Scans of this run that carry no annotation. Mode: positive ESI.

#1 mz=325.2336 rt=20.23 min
m/z (Th) & RA \\
69.0749 & 100 \\
81.0758 & 36 \\
135.1129 & 47 \\
143.0789 & 96 \\
171.0096 & 52 \\

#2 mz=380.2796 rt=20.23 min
m/z (Th) & RA \\
94.0633 & 2 \\
123.0584 & 21 \\
262.2260 & 19 \\
290.2129 & 84 \\
308.2252 & 80 \\
380.2842 & 100 \\

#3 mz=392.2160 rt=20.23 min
m/z (Th) & RA \\
57.0707 & 4 \\
71.0890 & 1 \\
81.0351 & 8 \\
144.1077 & 6 \\
149.0243 & 100 \\
150.0272 & 44 \\
209.0753 & 3 \\
221.1214 & 5 \\
239.0681 & 5 \\
277.2017 & 4 \\
293.2056 & 12 \\

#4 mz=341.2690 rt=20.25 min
m/z (Th) & RA \\
77.0380 & 6 \\
91.0544 & 46 \\
91.0613 & 20 \\
111.0846 & 7 \\
121.0983 & 23 \\
145.0981 & 34 \\
152.0604 & 86 \\
153.0726 & 26 \\
165.0683 & 76 \\
165.0741 & 18 \\
167.0883 & 45 \\
168.0630 & 36 \\
210.9957 & 20 \\
229.0357 & 100 \\
229.0495 & 53 \\
260.1685 & 45 \\
265.0574 & 17 \\

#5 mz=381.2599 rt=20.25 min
m/z (Th) & RA \\
81.0744 & 1 \\
208.0622 & 9 \\
309.2262 & 18 \\
381.2623 & 100 \\

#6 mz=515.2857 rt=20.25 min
m/z (Th) & RA \\
70.0674 & 15 \\
86.0933 & 8 \\
86.1021 & 6 \\
120.0763 & 5 \\
144.1024 & 100 \\
178.1207 & 9 \\
206.1198 & 19 \\
231.1128 & 7 \\
251.0987 & 14 \\
351.0232 & 12 \\
515.2881 & 15 \\

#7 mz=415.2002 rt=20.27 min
m/z (Th) & RA \\
56.9684 & 2 \\
84.9597 & 1 \\
129.0677 & 2 \\
133.0326 & 1 \\
167.0363 & 1 \\
181.0512 & 3 \\
195.0679 & 13 \\
205.0927 & 2 \\
211.0561 & 2 \\
211.0704 & 2 \\
221.0871 & 3 \\
223.1010 & 12 \\
237.0790 & 4 \\
251.0949 & 28 \\
315.1648 & 5 \\
333.1666 & 47 \\
351.1792 & 19 \\
369.1902 & 100 \\
369.2221 & 2 \\
387.2075 & 9 \\

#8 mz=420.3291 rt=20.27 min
m/z (Th) & RA \\
71.0886 & 13 \\
72.0928 & 13 \\
85.1051 & 14 \\
90.0589 & 55 \\
109.1033 & 8 \\
149.0266 & 28 \\
149.1291 & 37 \\
150.0344 & 28 \\
162.0608 & 29 \\
175.0732 & 10 \\
266.0562 & 100 \\
306.1368 & 54 \\

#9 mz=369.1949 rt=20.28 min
m/z (Th) & RA \\
54.9866 & 4 \\
110.9686 & 7 \\
120.0817 & 5 \\
135.0128 & 2 \\
151.0457 & 2 \\
156.0858 & 5 \\
159.0459 & 2 \\
167.0327 & 8 \\
181.0523 & 6 \\
181.0645 & 4 \\
187.0717 & 6 \\
195.0648 & 18 \\
195.0802 & 8 \\
207.0589 & 6 \\
207.0690 & 4 \\
221.0762 & 22 \\
223.1005 & 34 \\
237.0647 & 7 \\
241.1476 & 7 \\
251.0954 & 95 \\
263.0984 & 2 \\
277.2274 & 5 \\
281.1010 & 7 \\
315.1713 & 24 \\
323.2126 & 8 \\
333.1697 & 100 \\
333.1920 & 7 \\
351.1819 & 35 \\

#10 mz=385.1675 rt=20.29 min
m/z (Th) & RA \\
79.0547 & 5 \\
112.9705 & 16 \\
120.9656 & 13 \\
134.9920 & 10 \\
138.9841 & 14 \\
145.1101 & 7 \\
150.9746 & 11 \\
165.0282 & 6 \\
186.0106 & 8 \\
189.0340 & 12 \\
209.0252 & 4 \\
211.0370 & 15 \\
211.0485 & 26 \\
223.0383 & 9 \\
237.0543 & 23 \\
239.0753 & 67 \\
249.0573 & 38 \\
253.0420 & 29 \\
257.0853 & 5 \\
265.0526 & 24 \\
267.0592 & 66 \\
267.0741 & 100 \\
297.0894 & 5 \\
329.1104 & 16 \\
349.1339 & 98 \\
367.1238 & 46 \\
367.1644 & 6 \\
385.1675 & 47 \\

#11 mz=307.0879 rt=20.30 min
m/z (Th) & RA \\
55.0598 & 68 \\
55.9361 & 14 \\
72.9377 & 31 \\
82.9883 & 100 \\
105.0683 & 56 \\
123.0842 & 81 \\
149.0318 & 67 \\
184.0161 & 99 \\

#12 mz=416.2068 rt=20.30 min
m/z (Th) & RA \\
222.0856 & 5 \\
224.1113 & 5 \\
251.0970 & 17 \\
252.0858 & 11 \\
299.1607 & 19 \\
334.1740 & 10 \\
352.1929 & 20 \\
370.1979 & 100 \\
370.2144 & 17 \\

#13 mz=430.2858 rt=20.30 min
m/z (Th) & RA \\
55.9351 & 2 \\
118.0858 & 10 \\
266.0602 & 47 \\
280.0295 & 5 \\
430.2916 & 100 \\

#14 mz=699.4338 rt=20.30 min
m/z (Th) & RA \\
251.0780 & 2 \\
251.0995 & 12 \\
252.0943 & 4 \\
295.0970 & 5 \\
333.1714 & 15 \\
351.1743 & 3 \\
351.1860 & 12 \\
369.1973 & 100 \\
405.2774 & 1 \\
552.2812 & 3 \\
552.3094 & 5 \\
681.2935 & 5 \\
699.4402 & 44 \\

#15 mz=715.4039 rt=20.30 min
m/z (Th) & RA \\
211.0367 & 55 \\
267.0413 & 6 \\
267.0591 & 31 \\
267.0691 & 68 \\
349.1321 & 63 \\
353.2253 & 14 \\
353.2333 & 35 \\
367.1531 & 58 \\
385.1686 & 100 \\
385.1891 & 67 \\

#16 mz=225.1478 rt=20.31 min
m/z (Th) & RA \\
55.0557 & 6 \\
67.0566 & 3 \\
77.0390 & 16 \\
120.9912 & 6 \\
164.9578 & 9 \\
166.9826 & 16 \\
177.9721 & 3 \\
178.0747 & 5 \\
182.0839 & 10 \\
191.0282 & 16 \\
192.9943 & 100 \\
209.0274 & 72 \\

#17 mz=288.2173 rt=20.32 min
m/z (Th) & RA \\
69.0720 & 7 \\
103.0579 & 22 \\
115.0530 & 34 \\
122.1021 & 14 \\
128.0632 & 5 \\
141.0728 & 15 \\
143.0704 & 10 \\
170.0979 & 61 \\
181.0836 & 12 \\
196.1027 & 12 \\
211.0697 & 12 \\
214.0851 & 19 \\
214.1223 & 6 \\
224.1046 & 51 \\
242.1172 & 100 \\
270.1175 & 7 \\

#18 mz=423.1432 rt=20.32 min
m/z (Th) & RA \\
72.9395 & 31 \\
84.0830 & 11 \\
167.0747 & 63 \\
199.0067 & 69 \\
225.0219 & 73 \\
267.0679 & 100 \\
278.2083 & 82 \\
345.1205 & 23 \\
363.1115 & 23 \\

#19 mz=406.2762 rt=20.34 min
m/z (Th) & RA \\
67.0550 & 8 \\
119.0903 & 21 \\
145.1068 & 23 \\
211.0687 & 14 \\
212.0640 & 64 \\
293.2127 & 100 \\
335.2245 & 18 \\
370.1740 & 37 \\
406.2784 & 59 \\

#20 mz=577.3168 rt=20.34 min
m/z (Th) & RA \\
166.0849 & 15 \\
284.1279 & 20 \\
347.1554 & 22 \\
369.1904 & 23 \\
446.2393 & 100 \\

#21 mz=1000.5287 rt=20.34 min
m/z (Th) & RA \\
217.1262 & 4 \\
217.1382 & 28 \\
245.1311 & 18 \\
443.1872 & 48 \\
461.2011 & 34 \\
554.3414 & 20 \\
574.2748 & 100 \\
582.3257 & 97 \\
663.3015 & 15 \\
663.3171 & 44 \\
663.3447 & 44 \\
669.3574 & 60 \\
780.3999 & 32 \\
911.4609 & 9 \\
911.5070 & 70 \\
1000.5271 & 96 \\

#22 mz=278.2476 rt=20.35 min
m/z (Th) & RA \\
56.0232 & 14 \\
67.0583 & 11 \\
80.0598 & 4 \\
105.0720 & 19 \\
121.0968 & 5 \\
149.0264 & 9 \\
150.1227 & 17 \\
219.1667 & 28 \\
219.1793 & 100 \\

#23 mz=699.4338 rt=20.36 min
m/z (Th) & RA \\
181.0545 & 3 \\
211.0633 & 13 \\
223.0998 & 1 \\
225.0801 & 1 \\
229.0767 & 1 \\
251.0972 & 2 \\
315.1642 & 2 \\
333.1716 & 18 \\
351.1915 & 3 \\
353.2452 & 1 \\
369.1943 & 100 \\
387.2041 & 5 \\
681.4280 & 1 \\
699.4312 & 88 \\

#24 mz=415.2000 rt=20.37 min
m/z (Th) & RA \\
56.9665 & 3 \\
165.0654 & 4 \\
167.0393 & 2 \\
167.0729 & 1 \\
177.0592 & 1 \\
181.0534 & 8 \\
189.0506 & 2 \\
193.0494 & 2 \\
195.0724 & 5 \\
207.0772 & 2 \\
211.0616 & 29 \\
221.0742 & 3 \\
223.1033 & 4 \\
225.0807 & 4 \\
229.0754 & 3 \\
237.0816 & 4 \\
239.0648 & 2 \\
240.0608 & 2 \\
251.0979 & 15 \\
272.0541 & 2 \\
315.1712 & 8 \\
333.1708 & 51 \\
351.1858 & 4 \\
351.2046 & 5 \\
369.1931 & 100 \\
387.2043 & 4 \\
387.2203 & 3 \\
415.2030 & 12 \\

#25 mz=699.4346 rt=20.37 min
m/z (Th) & RA \\
195.0697 & 1 \\
211.0665 & 9 \\
223.0974 & 1 \\
225.0702 & 2 \\
251.0953 & 4 \\
333.1739 & 17 \\
351.1869 & 5 \\
353.2322 & 1 \\
369.1430 & 2 \\
369.1945 & 100 \\
387.2118 & 3 \\
699.4319 & 80 \\

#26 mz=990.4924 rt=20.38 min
m/z (Th) & RA \\
217.1323 & 4 \\
244.0900 & 2 \\
245.1181 & 1 \\
245.1307 & 1 \\
261.1438 & 2 \\
262.1151 & 2 \\
359.1728 & 13 \\
375.1697 & 2 \\
375.1962 & 3 \\
460.2179 & 5 \\
469.2463 & 2 \\
488.1844 & 2 \\
488.2102 & 19 \\
556.2598 & 2 \\
601.3006 & 2 \\
601.3352 & 3 \\
602.2567 & 6 \\
602.2816 & 16 \\
602.3444 & 2 \\
616.3119 & 4 \\
619.3026 & 100 \\
660.2388 & 2 \\
732.3861 & 9 \\
859.3362 & 4 \\
859.3722 & 21 \\
859.4111 & 16 \\
972.5011 & 4 \\
990.5000 & 69 \\

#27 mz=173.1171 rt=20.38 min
m/z (Th) & RA \\
55.0613 & 25 \\
55.9377 & 11 \\
57.0360 & 8 \\
67.0572 & 26 \\
69.0467 & 3 \\
71.0568 & 12 \\
76.0195 & 3 \\
88.0087 & 17 \\
90.9021 & 100 \\
91.0528 & 10 \\
131.9321 & 8 \\

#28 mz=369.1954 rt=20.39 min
m/z (Th) & RA \\
56.9686 & 4 \\
110.9782 & 3 \\
120.9981 & 2 \\
132.9943 & 2 \\
135.0066 & 2 \\
137.0224 & 2 \\
153.0198 & 3 \\
163.0387 & 3 \\
167.0389 & 7 \\
181.0551 & 9 \\
183.0616 & 4 \\
195.0661 & 11 \\
207.0749 & 8 \\
211.0641 & 53 \\
219.1028 & 2 \\
221.0874 & 6 \\
223.1045 & 12 \\
233.0424 & 2 \\
238.9886 & 4 \\
239.0559 & 4 \\
251.0887 & 10 \\
251.1026 & 13 \\
305.1795 & 6 \\
315.1562 & 5 \\
333.1711 & 65 \\
351.1844 & 22 \\
351.2162 & 3 \\
369.1961 & 100 \\

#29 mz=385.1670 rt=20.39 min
m/z (Th) & RA \\
72.9405 & 7 \\
120.9773 & 10 \\
126.9847 & 5 \\
128.0607 & 5 \\
146.9872 & 6 \\
152.9971 & 8 \\
154.9848 & 12 \\
179.0177 & 7 \\
189.0316 & 6 \\
193.0669 & 11 \\
209.0263 & 14 \\
211.0403 & 15 \\
225.0149 & 15 \\
227.0354 & 100 \\
229.0588 & 5 \\
237.0233 & 9 \\
237.0537 & 5 \\
239.0763 & 27 \\
243.0217 & 8 \\
245.0610 & 8 \\
249.0627 & 16 \\
257.0502 & 7 \\
257.1780 & 5 \\
265.0477 & 5 \\
267.0684 & 73 \\
347.1195 & 8 \\
349.1431 & 75 \\
367.1483 & 11 \\

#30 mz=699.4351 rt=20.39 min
m/z (Th) & RA \\
195.0670 & 1 \\
211.0647 & 9 \\
223.1045 & 1 \\
225.0875 & 1 \\
229.0737 & 1 \\
237.0790 & 1 \\
251.0962 & 6 \\
333.1746 & 16 \\
351.1821 & 6 \\
368.0156 & 1 \\
368.0338 & 1 \\
369.1954 & 100 \\
387.2064 & 3 \\
681.4302 & 2 \\
699.4384 & 92 \\

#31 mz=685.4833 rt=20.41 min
m/z (Th) & RA \\
207.0288 & 16 \\
229.0975 & 6 \\
237.1039 & 7 \\
267.0003 & 8 \\
319.1875 & 24 \\
337.1750 & 6 \\
337.2004 & 37 \\
341.0190 & 16 \\
342.0223 & 12 \\
353.2302 & 100 \\
354.2345 & 92 \\
355.2075 & 15 \\
355.2336 & 91 \\
369.1889 & 21 \\
409.1947 & 13 \\
409.2149 & 13 \\
413.2372 & 9 \\
430.0814 & 21 \\
449.2665 & 12 \\
491.2899 & 47 \\
509.2961 & 9 \\
513.3192 & 8 \\
527.3098 & 12 \\
531.3137 & 11 \\
549.3300 & 14 \\
613.3621 & 7 \\
613.3964 & 21 \\
613.4170 & 11 \\

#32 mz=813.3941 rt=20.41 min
m/z (Th) & RA \\
211.1456 & 3 \\
353.2025 & 4 \\
353.2309 & 12 \\
385.1628 & 2 \\
468.1587 & 3 \\
483.1058 & 4 \\
483.1597 & 100 \\
483.3003 & 1 \\
628.2286 & 2 \\
715.4400 & 6 \\
723.4043 & 9 \\
739.3346 & 5 \\
777.3735 & 4 \\
795.4238 & 1 \\

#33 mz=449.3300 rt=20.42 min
m/z (Th) & RA \\
72.0839 & 80 \\
118.0788 & 100 \\
119.0875 & 37 \\
137.0430 & 31 \\
181.1252 & 35 \\

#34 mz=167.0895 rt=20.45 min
m/z (Th) & RA \\
55.9632 & 22 \\
56.9689 & 56 \\
67.0510 & 14 \\
71.9518 & 58 \\
77.0389 & 15 \\
79.0567 & 11 \\
82.0746 & 15 \\
82.9746 & 16 \\
84.9573 & 100 \\
139.1221 & 5 \\

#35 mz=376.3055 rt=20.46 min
m/z (Th) & RA \\
55.0564 & 13 \\
149.0622 & 42 \\
152.8945 & 43 \\
205.0748 & 99 \\
211.0686 & 100 \\
218.0829 & 25 \\
305.1861 & 90 \\

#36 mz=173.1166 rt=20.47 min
m/z (Th) & RA \\
55.9354 & 12 \\
56.9461 & 6 \\
62.9866 & 6 \\
67.0525 & 27 \\
67.0584 & 10 \\
69.0473 & 21 \\
72.9378 & 25 \\
81.0721 & 11 \\
88.0142 & 4 \\
90.9015 & 100 \\
103.0280 & 30 \\
132.0012 & 13 \\

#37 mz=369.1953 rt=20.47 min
m/z (Th) & RA \\
110.9764 & 5 \\
132.9962 & 2 \\
135.0076 & 4 \\
137.0323 & 2 \\
151.0069 & 2 \\
153.0166 & 3 \\
165.0645 & 3 \\
167.0736 & 2 \\
179.0800 & 2 \\
181.0506 & 8 \\
181.0970 & 3 \\
195.0650 & 13 \\
199.0546 & 3 \\
207.0639 & 3 \\
209.0816 & 2 \\
211.0644 & 49 \\
223.1047 & 7 \\
225.0756 & 4 \\
240.0707 & 3 \\
251.0769 & 2 \\
251.0970 & 21 \\
291.1560 & 2 \\
315.1702 & 6 \\
333.1696 & 51 \\
333.2057 & 2 \\
351.1558 & 2 \\
351.1876 & 16 \\
369.2001 & 100 \\

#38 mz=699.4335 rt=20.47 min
m/z (Th) & RA \\
211.0646 & 12 \\
223.1018 & 1 \\
251.0948 & 6 \\
315.1595 & 1 \\
333.1686 & 17 \\
351.1823 & 5 \\
353.2326 & 1 \\
369.1945 & 100 \\
387.2025 & 2 \\
681.4062 & 1 \\
699.4339 & 64 \\

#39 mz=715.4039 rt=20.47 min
m/z (Th) & RA \\
155.0088 & 2 \\
209.0284 & 3 \\
226.0445 & 2 \\
227.0345 & 40 \\
237.0160 & 3 \\
239.0319 & 2 \\
245.0423 & 3 \\
255.0204 & 2 \\
255.0352 & 2 \\
257.0426 & 3 \\
265.0489 & 2 \\
267.0678 & 50 \\
268.0688 & 4 \\
279.0722 & 6 \\
331.1159 & 3 \\
348.1390 & 7 \\
349.1398 & 46 \\
350.1596 & 2 \\
366.1420 & 4 \\
367.1580 & 34 \\
368.1624 & 6 \\
385.1660 & 100 \\
386.1708 & 13 \\
399.1471 & 4 \\
521.2589 & 3 \\
558.2832 & 5 \\
597.3021 & 3 \\
697.3773 & 4 \\

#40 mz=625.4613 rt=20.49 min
m/z (Th) & RA \\
86.0989 & 49 \\
282.0465 & 89 \\
295.1407 & 91 \\
353.2234 & 100 \\
369.1792 & 26 \\
480.1309 & 87 \\

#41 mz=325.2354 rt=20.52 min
m/z (Th) & RA \\
55.0546 & 55 \\
67.0520 & 30 \\
81.0719 & 100 \\
107.0881 & 77 \\
133.1035 & 43 \\
161.0600 & 23 \\
206.0348 & 27 \\
289.1718 & 31 \\

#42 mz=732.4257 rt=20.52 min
m/z (Th) & RA \\
86.1021 & 5 \\
228.1219 & 10 \\
269.1920 & 25 \\
299.1774 & 29 \\
326.1997 & 6 \\
326.2163 & 3 \\
351.2021 & 13 \\
383.2059 & 22 \\
383.2307 & 44 \\
383.2466 & 7 \\
384.2703 & 7 \\
402.1960 & 37 \\
412.2339 & 10 \\
414.1373 & 7 \\
430.1906 & 3 \\
454.2649 & 100 \\
464.2617 & 11 \\
567.3264 & 6 \\
567.3513 & 41 \\
567.3699 & 6 \\
577.3410 & 40 \\

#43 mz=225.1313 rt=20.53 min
m/z (Th) & RA \\
77.0438 & 3 \\
105.0330 & 12 \\
113.0943 & 2 \\
115.0023 & 5 \\
123.0619 & 7 \\
134.0087 & 4 \\
135.0137 & 4 \\
147.0461 & 4 \\
154.0710 & 4 \\
162.9469 & 6 \\
164.9337 & 2 \\
164.9618 & 4 \\
177.9768 & 10 \\
177.9824 & 4 \\
178.0743 & 6 \\
179.1215 & 4 \\
191.0058 & 4 \\
192.9977 & 81 \\
209.0282 & 100 \\

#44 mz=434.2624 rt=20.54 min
m/z (Th) & RA \\
120.0832 & 100 \\
123.1195 & 21 \\
155.1071 & 8 \\
279.1701 & 42 \\
334.1618 & 46 \\

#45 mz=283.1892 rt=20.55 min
m/z (Th) & RA \\
79.0598 & 21 \\
84.9550 & 9 \\
105.0718 & 10 \\
107.0911 & 13 \\
137.0591 & 40 \\
145.0932 & 8 \\
159.1208 & 12 \\
162.0960 & 16 \\
200.8666 & 18 \\
205.1515 & 5 \\
205.1638 & 32 \\
219.1718 & 100 \\
233.0674 & 20 \\
242.0999 & 5 \\
265.1710 & 21 \\

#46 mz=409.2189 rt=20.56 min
m/z (Th) & RA \\
149.0526 & 6 \\
236.1434 & 2 \\
349.2011 & 12 \\
409.2168 & 100 \\

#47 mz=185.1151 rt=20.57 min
m/z (Th) & RA \\
53.0383 & 3 \\
54.9892 & 8 \\
55.0563 & 41 \\
55.9590 & 22 \\
56.9676 & 100 \\
57.9365 & 8 \\
65.0410 & 9 \\
68.9665 & 6 \\
70.0696 & 3 \\
70.9429 & 3 \\
71.9541 & 31 \\
72.9591 & 13 \\
77.0374 & 16 \\
82.9806 & 12 \\
84.9626 & 24 \\
91.0620 & 7 \\
98.9580 & 7 \\
98.9661 & 7 \\
107.0851 & 15 \\
110.9760 & 72 \\
119.0159 & 12 \\
124.9896 & 6 \\
132.9944 & 17 \\
135.0148 & 17 \\
139.0028 & 44 \\
141.0754 & 9 \\
169.0533 & 14 \\

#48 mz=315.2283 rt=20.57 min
m/z (Th) & RA \\
57.0753 & 8 \\
69.0649 & 3 \\
69.0757 & 14 \\
86.0969 & 100 \\
90.0585 & 20 \\
91.0499 & 7 \\
128.1112 & 27 \\
132.0975 & 9 \\
160.1263 & 7 \\
160.1353 & 12 \\

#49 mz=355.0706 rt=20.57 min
m/z (Th) & RA \\
73.0419 & 23 \\
73.0531 & 6 \\
93.0715 & 9 \\
133.0961 & 31 \\
167.0637 & 23 \\
196.1338 & 82 \\
229.0429 & 27 \\
237.1179 & 14 \\
241.1038 & 7 \\
247.0512 & 29 \\
250.9662 & 72 \\
266.9802 & 15 \\
266.9963 & 100 \\
337.2130 & 17 \\

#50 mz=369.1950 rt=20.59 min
m/z (Th) & RA \\
56.9694 & 2 \\
71.9525 & 3 \\
82.9795 & 3 \\
110.9750 & 3 \\
133.0302 & 2 \\
135.0132 & 5 \\
151.0073 & 2 \\
151.0396 & 2 \\
163.0396 & 5 \\
167.0321 & 2 \\
181.0500 & 10 \\
195.0674 & 11 \\
195.0822 & 2 \\
207.0805 & 5 \\
211.0656 & 30 \\
221.0846 & 5 \\
223.1019 & 13 \\
229.0632 & 5 \\
237.0745 & 3 \\
239.0650 & 7 \\
251.0917 & 54 \\
269.0955 & 3 \\
315.1710 & 4 \\
323.2166 & 6 \\
333.1725 & 78 \\
351.1816 & 16 \\
351.1994 & 5 \\
369.1956 & 100 \\

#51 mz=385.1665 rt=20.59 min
m/z (Th) & RA \\
72.9367 & 7 \\
91.0552 & 5 \\
110.9505 & 5 \\
134.9885 & 10 \\
138.9795 & 6 \\
146.9877 & 7 \\
150.9829 & 9 \\
165.0372 & 7 \\
168.9904 & 5 \\
179.0126 & 5 \\
186.0067 & 9 \\
201.0334 & 10 \\
209.0266 & 13 \\
211.0324 & 12 \\
211.0472 & 9 \\
221.0573 & 5 \\
223.0615 & 7 \\
225.0273 & 5 \\
227.0405 & 41 \\
237.0212 & 6 \\
239.0682 & 17 \\
266.2313 & 8 \\
267.0685 & 100 \\
281.1004 & 9 \\
339.1439 & 5 \\
349.1472 & 30 \\
367.1615 & 10 \\
385.1651 & 6 \\

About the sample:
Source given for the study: vinegar
Mass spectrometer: Agilent 5977B,  TripleTOF5600
Material: commercial vinegar
Study: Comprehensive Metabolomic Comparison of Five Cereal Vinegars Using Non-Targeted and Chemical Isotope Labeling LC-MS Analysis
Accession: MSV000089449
